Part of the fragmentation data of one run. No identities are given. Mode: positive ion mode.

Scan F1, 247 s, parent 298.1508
73.0301  10.8
95.0888  15.9
97.1006  13.9
105.0709  10.4
129.0588  17.1
130.0700  12.0
135.0943  12.7
146.0653  12.0
158.0650  19.1
159.0713  100.0
160.0751  21.5
168.0834  18.7
172.0771  84.5
173.0889  27.1
174.0564  11.2
175.0627  11.2
176.0339  9.6
183.0573  10.0
184.0729  12.0
186.0933  16.7
187.1120  8.8
198.0952  23.1
199.1034  11.6
210.0976  9.6
212.1111  14.7
214.1264  10.4
230.1210  9.2
259.0769  10.4

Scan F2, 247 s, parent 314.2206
82.0742  13.7
91.0553  16.2
143.0841  15.4
144.0463  13.3
145.0502  24.5
159.0699  100.0
160.0763  44.4
162.0565  46.5
172.0805  45.7
173.0781  23.7
176.0753  26.6
183.0711  24.9
184.0826  67.2
187.0859  15.4
190.0706  14.5
196.0780  22.0
197.0849  22.0
198.0974  14.5
199.0944  13.7
200.1144  25.7
211.0966  12.4
212.1258  13.7
216.1037  14.1
218.1934  13.7
240.1384  12.9
260.2169  12.4
296.2050  74.7
297.1988  47.7

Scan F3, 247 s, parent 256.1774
93.0734  2.3
130.0684  2.5
145.0502  2.0
146.0614  16.7
147.0676  8.0
159.0704  14.9
168.0834  2.9
172.0745  11.9
173.0798  5.6
174.0572  3.9
175.0671  39.8
176.0677  5.1
184.0786  8.5
185.0866  6.8
186.0579  100.0
187.0684  3.0
188.0745  7.4
189.0789  3.3
198.0873  7.9
199.1003  5.7
200.0745  6.7
201.0789  4.8
202.0879  10.7
202.1574  2.5
227.1237  2.1
230.1464  2.3

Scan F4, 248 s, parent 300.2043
116.0520  3.6
146.0676  6.4
150.0594  3.7
158.0569  6.9
159.0701  42.8
160.0727  15.7
170.0559  4.0
172.0776  38.6
173.0890  15.4
174.0522  3.2
175.0658  5.4
176.0762  2.6
177.0417  2.9
183.0711  3.2
184.0741  11.4
186.0668  4.5
188.0985  3.6
197.0939  2.5
198.0911  7.0
200.0787  2.9
203.0258  2.6
205.0744  2.6
212.1070  2.7
214.0974  2.9
256.1816  2.7
297.1949  2.9
298.0966  6.3
298.2191  100.0

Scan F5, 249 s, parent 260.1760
130.0678  2.1
146.0626  12.9
147.0706  25.0
148.0731  2.7
175.0662  100.0
176.0700  13.7
186.0569  4.1
188.0745  24.2
189.0798  7.3

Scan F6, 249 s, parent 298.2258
113.1251  7.6
145.0478  6.2
146.0807  6.8
147.0994  7.6
158.0630  15.5
159.0718  100.0
160.0759  25.2
171.0715  7.3
172.0787  85.4
173.0852  29.8
174.0943  7.0
182.0980  10.6
183.0687  14.4
184.0787  20.3
186.0965  8.4
188.0686  11.1
190.0443  8.1
196.0841  10.0
198.0963  24.7
211.0901  17.3
214.1265  7.6
226.0780  6.8
229.1359  7.6
241.7413  7.0
270.1813  6.8
283.0714  13.3
295.7903  10.8
296.2127  11.1

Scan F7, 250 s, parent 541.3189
130.0819  7.3
158.1452  8.9
159.0683  8.6
174.0661  10.5
185.0948  10.2
240.0596  10.8
260.1679  48.6
265.1550  9.8
268.1816  8.6
270.1888  50.1
272.1996  35.9
275.1913  10.5
277.1721  8.6
280.1953  7.6
281.1764  7.9
282.1487  100.0
283.1459  20.9
284.1931  18.1
285.1664  15.2
286.1830  84.1
300.1670  7.6
318.0527  8.3
320.2047  9.5
355.0354  7.6
371.0287  9.8
401.2231  20.9
437.7114  7.9
517.1958  7.9

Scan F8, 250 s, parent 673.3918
147.1149  8.1
211.1368  6.5
257.3052  5.7
258.1955  5.1
260.0834  6.5
260.1664  100.0
270.1917  5.4
288.1989  7.6
315.1097  8.6
316.1026  14.6
343.1648  5.4
381.2651  15.9
382.2867  5.1
409.1620  5.1
658.4309  7.3

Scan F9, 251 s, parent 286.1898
130.0710  7.3
145.0559  6.5
146.0654  10.5
147.0722  7.6
156.0831  9.8
158.0622  30.7
159.0709  100.0
160.0738  18.6
162.0562  30.0
172.0781  29.4
174.0585  13.7
175.0646  42.8
176.0693  11.2
183.0707  26.7
184.0786  54.5
185.0861  18.5
186.0862  33.6
187.0981  7.0
188.0730  22.6
198.0940  70.9
199.0998  12.3
202.0869  8.3
212.1092  10.9
226.1250  19.9
228.1341  6.4
240.1417  16.4
270.1877  7.0
284.2092  9.0

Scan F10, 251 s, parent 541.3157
146.0656  4.7
160.0772  9.6
184.0820  4.2
229.0302  6.5
256.1618  4.1
258.1513  7.5
260.1703  26.9
261.1746  11.7
263.9529  5.2
270.1859  23.8
271.1843  7.8
272.2036  20.3
276.1654  4.4
277.0453  4.5
281.2090  4.1
281.8613  3.9
282.1478  100.0
283.1620  5.8
284.1973  30.5
285.1669  5.2
286.0733  4.5
286.1860  61.9
287.1910  7.0
288.1964  5.8
301.1645  4.7
334.0267  4.2
355.0240  4.1
377.4659  5.7

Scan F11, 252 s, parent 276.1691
98.0263  2.3
120.0828  2.6
130.0648  2.2
145.0692  2.4
146.0635  11.8
147.0691  12.6
148.0675  3.4
158.0690  5.4
159.0717  20.2
160.0739  11.3
163.0645  5.7
172.0714  11.7
174.0722  2.3
175.0658  73.9
176.0702  8.6
186.0946  9.4
188.0750  14.2
189.0820  5.3
200.1034  2.9
202.0882  10.3
230.1208  2.9
230.2022  2.9
245.3026  2.6
273.2062  10.2
274.1848  100.0
276.1694  14.0

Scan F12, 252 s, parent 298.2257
118.0697  10.5
144.0696  9.4
146.0810  10.5
154.0681  7.7
158.0653  10.8
159.0701  100.0
160.0769  18.5
169.0769  8.4
172.0777  66.1
173.0876  62.2
175.0688  11.9
179.0662  8.0
184.0789  7.7
185.0865  24.1
186.1024  8.7
188.0815  6.6
198.0858  17.1
201.1106  8.7
202.0877  10.1
225.0446  7.0
228.1436  10.1
240.1390  28.3
244.2057  8.7
251.1269  8.7
260.1969  7.7
296.2050  30.1

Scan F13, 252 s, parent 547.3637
198.0946  5.5
260.1673  31.0
261.1686  5.4
272.2049  4.2
274.1789  2.2
285.2029  2.7
286.1837  100.0
287.1865  22.8
288.1988  68.2
289.2031  12.1

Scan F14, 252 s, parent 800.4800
260.1660  18.4
261.1711  2.7
280.1198  2.0
282.1498  100.0
283.1531  13.4
411.0860  2.1
534.1776  2.0
575.2706  4.3
576.2914  2.4

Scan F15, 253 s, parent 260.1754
146.0630  16.0
147.0709  21.0
148.0737  2.5
159.0686  3.6
175.0665  100.0
176.0695  18.2
186.0586  4.1
188.0739  22.1
189.0785  6.2
258.1787  4.3

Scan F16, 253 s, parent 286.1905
144.0437  5.5
146.0610  11.5
147.0697  6.9
156.0802  8.8
158.0618  22.9
159.0704  100.0
160.0758  9.0
162.0562  36.7
171.0724  6.3
172.0786  32.8
173.0828  6.9
174.0569  9.6
175.0640  48.5
176.0707  6.8
183.0699  23.9
184.0770  68.5
185.0840  25.0
186.0744  8.4
188.0727  18.6
197.0837  6.4
198.0937  72.0
199.0994  15.8
202.0884  8.7
212.1099  13.1
226.1252  16.2
240.1423  9.0
270.1897  5.7
284.2039  9.5

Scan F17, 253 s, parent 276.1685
146.0608  9.9
147.0679  9.6
158.0640  2.3
159.0714  17.6
160.0714  6.0
162.0569  4.5
172.0791  7.9
175.0660  70.1
176.0690  15.7
178.0513  3.8
186.0922  9.0
188.0734  23.1
189.0798  7.1
202.0916  7.1
203.0912  2.0
214.1163  3.0
273.2032  6.8
274.1849  100.0

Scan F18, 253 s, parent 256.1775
95.0890  2.6
115.0519  3.8
130.0628  4.5
146.0635  8.1
147.0714  11.3
156.0842  2.6
158.0573  7.8
159.0705  91.2
160.0773  4.9
162.0568  5.9
167.0723  2.9
168.0845  18.3
172.0786  33.0
173.0824  11.2
174.0598  10.6
175.0648  55.7
184.0779  61.9
185.0831  22.7
186.0582  100.0
187.0631  3.3
188.0735  16.6
198.0946  5.8
199.0652  3.2
200.0823  3.7
201.0848  6.7
202.0919  6.4
203.1534  2.8
214.0862  3.9

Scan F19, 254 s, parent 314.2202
108.0582  21.9
130.0675  15.7
154.0760  17.4
158.0646  15.2
159.0719  100.0
160.0777  51.1
162.0588  35.4
163.0592  25.8
172.0771  66.9
173.0784  22.5
174.0572  24.7
175.0652  13.5
176.0681  17.4
183.0715  33.7
184.0722  29.8
185.0837  30.9
186.0949  36.5
188.0771  22.5
198.0858  32.6
210.0941  18.5
226.1267  15.2
238.1140  15.7
244.1460  19.7
263.1251  17.4
287.1832  16.3
296.2097  26.4
297.2176  24.2
312.1922  23.0

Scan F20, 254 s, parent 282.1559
104.0544  16.1
130.0748  23.4
143.0996  19.7
158.0649  50.3
159.0721  92.7
160.0747  21.2
162.0568  56.2
171.0635  18.2
172.0737  100.0
173.0868  15.3
183.0715  28.5
184.0772  68.6
185.0886  40.9
186.0937  32.1
188.0714  31.4
196.0809  64.3
198.0941  78.1
200.1034  20.4
201.0783  14.6
202.1191  21.9
208.0797  16.1
210.0902  34.3
211.0693  30.7
212.1077  18.2
213.0835  16.1
224.1085  21.2
252.1379  19.7
255.1732  16.8

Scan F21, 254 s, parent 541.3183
172.0820  8.5
184.0819  6.9
193.0084  6.6
211.0971  8.5
256.1720  6.9
258.1772  9.6
260.1663  20.6
261.1643  9.6
263.0320  8.7
270.1869  100.0
271.1867  19.2
272.2027  94.3
274.1879  13.7
276.0806  6.4
276.1548  7.3
282.1437  13.3
284.2042  22.2
285.2155  8.7
286.1841  74.4
287.1940  11.7
289.1930  9.6
290.0791  6.2
292.0645  6.4
294.1815  6.4
315.1951  8.7
401.2144  8.5
406.9481  11.2
452.9377  7.3

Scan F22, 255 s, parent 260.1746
130.0684  2.5
146.0621  11.0
147.0703  18.6
159.0698  11.1
160.0738  3.1
172.0777  4.4
173.0837  2.2
174.0574  2.4
175.0654  100.0
176.0699  14.5
186.0571  16.1
187.0607  4.3
188.0730  23.7
189.0779  7.4
200.0744  2.1
202.0892  2.2
258.1823  20.7

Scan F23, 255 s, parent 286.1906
130.0675  12.1
144.0472  5.9
146.0615  14.3
156.0821  7.1
158.0627  28.3
159.0708  100.0
160.0753  21.3
162.0578  32.3
171.0688  5.3
172.0781  29.3
173.0857  8.2
174.0567  14.5
175.0648  33.9
176.0712  8.7
183.0700  29.5
184.0780  65.4
185.0847  24.0
186.0668  26.6
188.0712  19.4
198.0947  81.3
199.0969  14.4
200.0792  11.8
201.0792  8.4
212.1080  10.1
226.1278  10.2
240.1419  11.9
268.1716  8.5
284.2044  8.1

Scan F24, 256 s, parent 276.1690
146.0623  10.4
147.0706  13.5
148.0756  3.4
158.0629  5.4
159.0705  22.8
160.0722  7.2
162.0569  5.4
172.0791  4.8
173.0820  2.7
174.0604  3.5
175.0656  100.0
176.0693  11.9
178.0529  4.2
186.0928  6.9
188.0724  20.4
189.0797  5.6
202.0881  18.3
203.0918  2.7
216.1005  2.3
273.2044  4.8
274.1851  91.8

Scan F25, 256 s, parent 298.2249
95.0578  2.5
128.0544  2.5
156.0760  2.1
157.0730  2.2
159.0702  42.6
160.0727  4.1
162.0566  2.3
172.0791  22.9
173.0880  10.1
174.0570  3.8
175.0640  4.0
183.0627  2.5
184.0744  11.0
185.0776  2.0
186.0904  4.2
187.0881  3.0
196.0718  2.2
197.0851  4.9
198.0906  8.9
199.0933  2.1
200.1081  2.2
210.0957  3.9
216.0924  2.0
217.0747  2.2
256.1921  2.0
278.1448  2.5
296.2006  7.2
298.2205  100.0

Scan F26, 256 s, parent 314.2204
89.0353  16.0
105.0710  15.0
132.0374  15.0
156.0442  20.3
158.0625  23.0
159.0722  100.0
160.0748  50.3
171.0716  14.4
172.0803  59.9
174.0602  31.5
175.0653  51.3
176.0653  14.4
184.0781  42.2
185.8936  19.2
188.0722  44.4
196.0787  26.2
198.0851  27.8
200.1078  15.0
202.0789  15.0
203.0896  17.7
207.1243  15.0
216.1085  43.8
224.1070  19.2
226.1165  19.8
245.1027  20.3
254.2878  18.2
296.2046  80.7
298.2292  34.2

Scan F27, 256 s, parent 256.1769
112.0093  2.2
146.0621  10.7
147.0683  5.9
159.0726  18.2
172.0823  6.1
174.0588  8.5
175.0654  21.8
176.0679  3.6
177.0418  2.1
186.0581  100.0
187.0647  7.3
188.0744  13.3
189.0819  2.7
192.0727  3.7
200.0775  14.6
201.0836  6.1
202.0934  4.6
214.0986  2.2

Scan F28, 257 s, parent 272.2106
130.0667  3.6
146.0609  2.7
158.0618  3.4
159.0711  96.1
160.0742  12.7
162.0567  4.8
168.0828  10.3
172.0786  49.5
173.0831  9.5
175.0650  10.7
184.0783  68.9
185.0845  35.4
186.0908  19.4
188.0729  3.1
198.0946  6.0
199.0979  2.2
200.1072  2.7
270.1890  100.0

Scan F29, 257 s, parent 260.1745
130.0664  2.6
146.0610  20.3
147.0697  18.7
158.0629  2.0
159.0715  3.0
174.0571  6.1
175.0658  85.0
176.0686  18.2
186.0575  100.0
187.0598  16.3
188.0713  21.6
189.0779  4.4
200.0737  6.8
201.0771  4.2
202.0884  4.9
258.1520  61.2

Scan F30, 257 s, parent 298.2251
117.0706  6.4
127.0036  5.8
130.0641  15.9
146.0655  14.2
147.0609  6.1
156.0841  7.6
158.0628  12.7
159.0700  100.0
160.0749  24.6
162.0589  13.9
172.0780  99.7
173.0826  25.8
174.0586  7.1
175.0650  21.7
176.0750  9.2
183.0775  6.1
184.0777  7.5
185.0889  17.5
188.0726  11.2
198.0948  12.4
200.1123  7.8
201.1170  10.2
210.0979  8.6
211.0997  7.5
216.1030  8.1
250.1983  6.4
251.1166  5.8
296.2043  31.0

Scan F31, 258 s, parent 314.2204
132.0467  14.4
158.0604  17.7
159.0725  55.5
162.0621  16.8
172.0755  100.0
175.0660  39.0
176.0764  31.2
183.0746  16.5
184.0742  40.5
185.0800  16.8
186.0870  17.1
188.0721  35.4
193.0880  12.0
196.0793  12.9
198.0916  46.2
199.1015  15.3
200.1097  13.5
210.0887  15.6
212.1025  12.6
216.0992  18.9
230.1213  14.7
238.1182  18.0
240.1487  12.0
295.1989  13.2
296.2097  17.1
296.3301  24.3
298.2190  13.2
312.1956  12.3

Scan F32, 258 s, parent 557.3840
172.0784  3.0
184.0813  4.5
185.0803  3.7
206.0891  3.0
263.1249  2.1
263.3007  4.7
270.1876  69.2
271.1896  11.1
272.2023  62.1
273.2021  9.0
274.1828  16.1
284.2008  5.4
285.2052  5.6
286.1835  100.0
287.1870  25.1
288.1970  34.0
289.1992  8.3
291.1826  2.3
298.2153  8.6
299.1214  3.1
300.2027  2.2
301.2049  2.3
311.2018  2.2
332.1652  2.1
492.4231  3.7
528.3301  2.1

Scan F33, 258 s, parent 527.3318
184.0959  2.3
188.0813  2.3
195.1038  2.4
199.1037  2.2
203.0988  2.2
255.1527  2.1
256.1799  2.2
258.1512  6.8
260.1750  2.3
268.1838  3.4
270.1873  100.0
271.1916  24.5
272.2018  50.8
273.2048  6.4
274.1870  7.9
286.1794  3.1
287.1762  2.5
288.1959  3.9
357.1943  8.0
381.2653  5.2
382.2733  2.0
383.2709  2.2
527.3293  3.5

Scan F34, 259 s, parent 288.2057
146.0622  9.3
147.0698  4.6
156.0810  4.7
158.0623  20.4
159.0710  100.0
160.0737  19.6
162.0570  31.4
163.0586  4.4
172.0782  28.1
173.0836  6.7
174.0588  5.2
175.0650  27.0
176.0704  16.3
183.0701  11.1
184.0773  38.0
185.0843  12.9
186.0871  28.7
187.0963  5.1
188.0716  12.5
198.0943  42.2
199.0992  9.8
200.1040  5.8
212.1088  8.7
214.1227  5.1
226.1273  5.6
240.1398  6.7
270.1888  4.4
286.1850  76.7

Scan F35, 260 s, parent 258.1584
146.0624  12.8
147.0681  11.0
158.0639  2.3
174.0573  5.3
175.0657  57.6
176.0686  5.3
186.0577  100.0
187.0606  13.4
188.0732  15.9
189.0782  2.4
200.0740  5.8
201.0794  4.9
202.0899  3.6

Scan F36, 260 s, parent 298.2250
95.0890  4.2
130.0676  6.5
144.0390  4.2
145.0564  7.2
158.0652  13.2
159.0706  100.0
160.0779  26.2
162.0605  3.9
172.0794  87.1
173.0854  24.5
175.0683  13.8
176.0749  6.6
184.0758  18.6
186.0926  15.3
188.0713  6.1
196.0755  6.9
198.0956  20.9
199.0948  5.1
200.1034  4.2
202.0919  3.8
210.0934  8.2
212.0984  10.6
214.1212  4.0
226.1241  3.5
230.1215  3.5
273.1654  5.7
296.1178  3.8
296.2022  21.0

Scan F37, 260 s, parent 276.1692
146.0629  7.1
147.0711  7.2
159.0711  18.7
160.0724  8.0
162.0600  3.6
172.0783  5.0
173.0838  3.9
174.0847  2.5
175.0658  43.8
176.0691  8.7
186.0937  7.2
187.0947  2.6
188.0749  16.5
200.1096  2.2
202.0894  3.7
203.0958  2.0
273.2088  22.2
274.1865  100.0
276.1687  5.7

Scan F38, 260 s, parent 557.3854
162.0538  2.9
185.0865  5.3
270.1877  100.0
271.1922  19.7
272.2047  84.9
273.2078  9.0
274.1836  2.5
284.2030  9.3
285.2096  6.2
286.1843  64.4
287.1823  7.6
288.2003  64.6
289.1937  8.4
297.3385  2.6
329.9966  2.0
345.7656  2.3
425.7657  2.2

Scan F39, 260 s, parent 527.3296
159.0686  3.7
169.0603  3.7
172.0737  4.5
181.9349  3.2
185.0865  4.7
187.1037  2.6
211.1301  7.1
240.0849  3.3
258.1464  6.0
260.1661  4.3
261.1746  5.8
270.1890  100.0
271.1876  18.0
271.8873  2.1
272.2044  71.0
273.2079  8.4
274.1938  2.5
281.3052  2.9
286.1819  6.2
287.1888  3.0
288.1893  6.2
357.1872  11.2
381.2567  9.9
382.2735  3.0
391.2359  4.8
411.1765  2.9
527.3220  13.9

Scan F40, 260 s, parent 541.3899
159.0686  5.0
270.1884  100.0
271.1911  24.0
272.2032  69.4
273.2083  12.3
284.1980  2.4
286.1850  9.9

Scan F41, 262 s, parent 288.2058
130.0676  5.5
144.0466  3.7
146.0625  5.5
147.0701  4.0
158.0620  22.7
159.0709  100.0
160.0733  14.9
162.0566  28.1
172.0780  26.5
173.0806  4.0
174.0591  7.0
175.0653  25.4
176.0715  7.8
183.0700  16.0
184.0781  25.7
185.0822  10.4
186.0880  27.3
187.0916  5.4
188.0731  14.6
196.0758  3.3
198.0934  32.1
199.0967  6.6
202.0883  4.1
212.1092  7.2
214.1222  4.5
240.1426  5.2
270.1863  4.8
286.1840  82.6

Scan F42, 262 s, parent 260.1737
130.0746  3.8
146.0614  17.3
147.0690  30.1
158.0610  2.4
159.0708  7.5
174.0626  5.7
175.0654  100.0
176.0711  16.8
186.0571  74.0
187.0606  27.6
188.0715  33.0
189.0790  12.4
200.0745  4.1
201.0802  3.8
202.0850  5.5
214.0868  2.4
258.1517  32.6

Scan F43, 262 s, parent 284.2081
130.0646  8.6
144.0456  9.4
146.0632  21.7
147.0687  5.3
158.0628  45.5
159.0701  100.0
160.0742  25.4
162.0582  40.4
171.0681  5.3
172.0776  40.1
173.0821  9.9
174.0576  14.8
175.0656  27.8
176.0732  12.5
183.0711  37.0
184.0775  76.9
185.0835  16.4
186.0604  29.8
188.0770  8.0
197.0852  8.3
198.0937  84.0
199.0983  14.1
200.1071  6.8
202.0888  12.3
210.0958  8.1
212.1079  20.1
226.1250  14.7
240.1402  14.3

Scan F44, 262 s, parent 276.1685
133.0515  2.6
146.0653  3.1
147.0695  9.6
159.0692  13.6
160.0742  9.7
161.0761  4.0
172.0794  3.6
173.0812  5.1
174.0738  2.9
175.0659  51.3
176.0686  8.4
188.0724  13.0
189.0761  4.0
202.0895  4.9
273.2082  45.5
274.1878  100.0
276.1664  5.8

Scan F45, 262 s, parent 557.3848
159.0665  2.9
162.0566  3.2
184.0785  2.6
270.1870  100.0
271.1932  24.1
272.2031  84.7
273.2040  12.8
274.2010  2.2
284.2039  8.4
285.2151  2.1
286.1816  71.7
287.1879  13.1
288.1987  46.4
289.2020  11.3
298.2182  3.4
300.1963  2.2

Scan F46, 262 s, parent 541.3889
185.0865  2.5
270.1890  100.0
271.1916  15.8
272.2041  80.3
273.2075  11.6
286.1747  3.4

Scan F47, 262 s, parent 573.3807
197.0851  2.5
202.0916  2.4
212.1028  3.5
239.0927  2.2
252.0869  2.2
270.1918  3.9
271.1985  4.9
272.2022  12.8
284.1985  10.6
285.2070  4.2
286.1816  100.0
287.1894  17.1
288.1984  68.6
289.2014  8.8
290.0848  2.2
298.2223  3.1
300.1972  11.6
301.2146  2.4
312.1917  2.4
314.2132  3.8
321.1750  2.1
441.6809  2.2
553.3344  2.1

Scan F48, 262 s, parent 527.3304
169.0434  5.1
176.0762  9.9
184.7741  6.8
186.0934  8.7
211.1341  6.3
229.1456  6.5
233.0796  6.5
240.0892  6.0
252.2793  8.5
260.1621  4.1
270.1876  100.0
271.1925  17.2
271.8874  4.1
272.2005  95.7
273.2071  5.8
274.1772  5.6
276.1697  7.5
286.1975  13.0
288.1990  17.2
289.0111  7.2
289.2062  4.8
301.0977  6.8
357.1857  25.1
358.1891  4.8
381.2600  25.1
382.2978  8.0
501.2167  5.3
503.0306  5.3

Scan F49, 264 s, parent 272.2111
130.0672  3.8
158.0627  3.9
159.0714  78.9
160.0745  16.2
168.0835  8.2
172.0788  53.7
173.0835  11.5
175.0652  3.2
184.0793  74.2
185.0850  39.5
186.0918  16.2
187.0971  2.1
198.0938  8.0
199.0993  2.5
270.1896  100.0

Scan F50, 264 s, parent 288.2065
130.0673  4.4
144.0479  6.8
146.0626  3.8
147.0680  3.6
158.0622  14.7
159.0709  100.0
160.0741  13.7
162.0573  43.5
163.0612  3.2
172.0785  27.1
173.0843  7.4
175.0655  24.0
176.0706  6.4
183.0704  8.0
184.0782  25.4
185.0851  9.9
186.0915  36.2
187.0932  3.6
188.0736  10.4
198.0941  27.7
199.0994  5.5
200.1061  5.5
212.1094  7.4
214.1250  3.7
240.1427  3.4
268.1718  3.3
270.1862  8.1
286.1832  63.0

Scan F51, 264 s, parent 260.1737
106.0334  2.5
130.0671  3.8
146.0607  13.0
147.0686  20.0
148.0705  2.6
159.0732  3.4
162.0589  4.3
174.0559  5.7
175.0657  100.0
176.0689  24.5
186.0574  36.1
187.0617  6.1
188.0741  16.4
189.0772  7.3
200.0733  3.7
202.0838  3.2
258.1503  20.1

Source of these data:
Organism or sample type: Pseudomonas aeruginosa
Instrument: microTOF LC
Strain: PA14
Genotype: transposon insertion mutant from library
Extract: ethyl acetate/methanol
Title: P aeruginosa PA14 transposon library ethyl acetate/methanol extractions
